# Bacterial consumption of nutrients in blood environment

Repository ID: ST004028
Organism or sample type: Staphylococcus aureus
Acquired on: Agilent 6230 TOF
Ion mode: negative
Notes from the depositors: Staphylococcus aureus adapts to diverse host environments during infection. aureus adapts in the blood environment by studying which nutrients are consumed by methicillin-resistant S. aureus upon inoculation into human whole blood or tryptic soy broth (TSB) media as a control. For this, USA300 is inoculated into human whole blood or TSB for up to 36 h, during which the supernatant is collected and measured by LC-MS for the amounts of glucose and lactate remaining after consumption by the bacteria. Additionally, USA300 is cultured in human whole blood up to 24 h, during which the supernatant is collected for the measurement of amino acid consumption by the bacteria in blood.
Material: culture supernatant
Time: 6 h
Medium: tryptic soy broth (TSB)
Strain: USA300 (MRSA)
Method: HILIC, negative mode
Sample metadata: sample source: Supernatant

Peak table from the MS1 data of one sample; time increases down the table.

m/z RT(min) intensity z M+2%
592.308 4.95 2.0e4 - -
585.282 4.95 1.8e4 - -
218.041 4.95 1.6e4 - -
631.378 4.95 1.5e4 - -
593.310 4.95 1.3e4 - -
628.309 4.95 1.3e4 - -
703.391 4.95 1.0e4 - -
384.155 4.97 4.8e4 - -
574.351 4.97 4.1e4 - -
443.249 4.97 4.0e4 - -
507.249 4.97 4.0e4 - -
407.188 4.97 3.6e4 - -
671.395 4.97 3.2e4 - -
424.126 4.97 3.0e4 - -
548.303 4.97 2.9e4 - -
547.303 4.97 2.9e4 - -
509.251 4.97 2.6e4 - -
661.385 4.97 2.6e4 - -
587.337 4.97 2.5e4 - -
620.323 4.97 2.2e4 - -
469.227 4.97 2.2e4 - -
696.426 4.97 2.2e4 - -
685.383 4.97 2.1e4 - -
601.255 4.97 1.8e4 - -
508.263 4.97 1.7e4 - -
550.309 4.97 1.6e4 - -
624.319 4.97 1.5e4 - -
605.323 4.97 1.4e4 - -
603.361 4.97 1.4e4 - -
608.299 4.97 1.4e4 1 -
782.414 4.97 1.3e4 - -
675.377 4.97 1.2e4 - -
470.152 4.97 1.2e4 - -
652.330 4.97 1.2e4 - -
689.381 4.97 1.1e4 - -
598.284 4.97 1.1e4 - -
663.359 4.97 1.1e4 - -
537.235 4.97 1.1e4 - -
450.225 4.97 1.1e4 - -
776.454 4.98 4.7e4 1 -
